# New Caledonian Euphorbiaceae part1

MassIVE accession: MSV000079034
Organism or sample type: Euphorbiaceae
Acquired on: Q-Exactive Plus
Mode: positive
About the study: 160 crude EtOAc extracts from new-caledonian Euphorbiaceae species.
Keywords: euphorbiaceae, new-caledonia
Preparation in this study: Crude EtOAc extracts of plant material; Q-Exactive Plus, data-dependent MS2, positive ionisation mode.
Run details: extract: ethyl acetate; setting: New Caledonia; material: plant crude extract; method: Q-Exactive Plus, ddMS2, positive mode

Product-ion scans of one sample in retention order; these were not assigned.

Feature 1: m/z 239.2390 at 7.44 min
{"mz_array": [55.055, 57.071, 67.055, 69.071, 71.087, 81.071, 83.087, 85.102, 89.061, 95.087, 96.090, 97.102, 109.102, 123.118],
 "intensity_array": [14.18, 100.00, 30.66, 20.59, 61.91, 38.82, 23.62, 24.39, 3.79, 57.13, 3.66, 9.01, 18.19, 4.54]}

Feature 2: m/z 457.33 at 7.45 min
{"mz_array": [95.086, 107.086, 109.102, 121.101, 137.133, 163.112, 165.128, 193.122, 194.126, 299.237, 369.315, 411.325, 439.320, 440.324],
 "intensity_array": [24.13, 10.03, 16.33, 10.80, 17.22, 10.77, 47.34, 100.00, 10.63, 12.18, 46.83, 27.25, 59.67, 16.09]}

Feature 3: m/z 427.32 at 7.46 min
{"mz_array": [63.928, 69.071, 81.070, 83.086, 95.086, 107.086, 109.102, 121.102, 133.101, 135.117, 165.091, 340.276, 381.315, 427.319],
 "intensity_array": [34.84, 60.55, 53.42, 36.96, 100.00, 52.78, 62.74, 43.36, 34.30, 30.25, 49.19, 97.75, 65.38, 39.14]}

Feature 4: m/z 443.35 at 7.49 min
{"mz_array": [69.071, 81.071, 95.086, 107.086, 109.102, 119.086, 121.101, 123.117, 133.102, 135.117, 147.117, 149.133, 191.180, 217.159],
 "intensity_array": [44.12, 55.69, 100.00, 46.09, 77.36, 35.69, 67.82, 55.47, 43.50, 51.19, 47.47, 41.32, 74.72, 53.42]}

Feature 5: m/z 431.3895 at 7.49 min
{"mz_array": [57.071, 69.071, 71.086, 81.070, 83.086, 95.086, 97.102, 105.070, 107.086, 109.102, 133.102, 159.117, 311.296, 413.379],
 "intensity_array": [69.87, 63.96, 57.62, 79.69, 54.00, 100.00, 43.33, 41.26, 46.34, 71.73, 48.46, 84.67, 46.88, 67.77]}

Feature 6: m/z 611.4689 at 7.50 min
{"mz_array": [67.055, 69.071, 79.055, 81.071, 93.070, 95.086, 107.086, 109.102, 119.086, 121.101, 133.101, 135.117, 145.101, 147.117],
 "intensity_array": [68.90, 43.33, 45.09, 97.46, 75.98, 100.00, 61.43, 51.32, 49.66, 61.08, 52.15, 43.82, 46.24, 52.29]}

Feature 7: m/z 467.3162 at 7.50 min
{"mz_array": [55.055, 83.086, 109.101, 139.075, 175.112, 189.164, 205.159, 215.143, 217.159, 233.154, 339.232, 385.238, 449.305, 467.310],
 "intensity_array": [20.43, 24.23, 12.98, 17.31, 30.49, 21.30, 13.42, 43.80, 14.25, 100.00, 13.79, 16.76, 16.65, 27.61]}

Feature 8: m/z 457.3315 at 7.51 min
{"mz_array": [95.086, 109.102, 121.101, 123.117, 137.133, 165.128, 193.123, 299.237, 369.316, 383.331, 393.315, 411.326, 439.320, 440.323],
 "intensity_array": [27.64, 23.85, 21.06, 19.13, 23.08, 46.44, 90.28, 15.69, 77.05, 18.21, 15.12, 40.62, 100.00, 23.82]}

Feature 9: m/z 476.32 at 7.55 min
{"mz_array": [67.055, 69.070, 81.070, 83.086, 93.070, 95.086, 107.086, 109.101, 121.102, 123.117, 135.117, 149.133, 476.322],
 "intensity_array": [1.04, 1.49, 2.00, 1.01, 1.00, 2.44, 1.23, 1.79, 1.19, 0.89, 1.03, 1.08, 100.00]}

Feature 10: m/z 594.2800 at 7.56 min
{"mz_array": [447.218, 460.226, 461.233, 462.238, 492.257, 505.222, 506.224, 533.257, 534.260, 535.264, 564.239, 594.281],
 "intensity_array": [4.72, 13.40, 17.08, 6.82, 3.94, 9.23, 4.70, 100.00, 62.79, 6.77, 3.71, 56.45]}

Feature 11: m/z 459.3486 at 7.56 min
{"mz_array": [69.071, 81.070, 83.086, 95.086, 107.086, 109.102, 119.086, 121.101, 133.101, 135.117, 161.133, 175.148, 203.143, 219.175],
 "intensity_array": [55.76, 63.18, 68.70, 100.00, 73.34, 80.13, 57.81, 83.40, 86.82, 54.39, 79.88, 51.42, 75.88, 49.49]}

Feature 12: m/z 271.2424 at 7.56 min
{"mz_array": [81.070, 95.086, 105.070, 109.102, 119.086, 121.102, 133.101, 137.133, 147.117, 149.133, 161.133, 175.148, 215.180, 271.242],
 "intensity_array": [51.17, 52.44, 72.85, 44.60, 49.19, 29.42, 29.10, 79.83, 29.91, 32.06, 33.54, 35.91, 33.67, 100.00]}
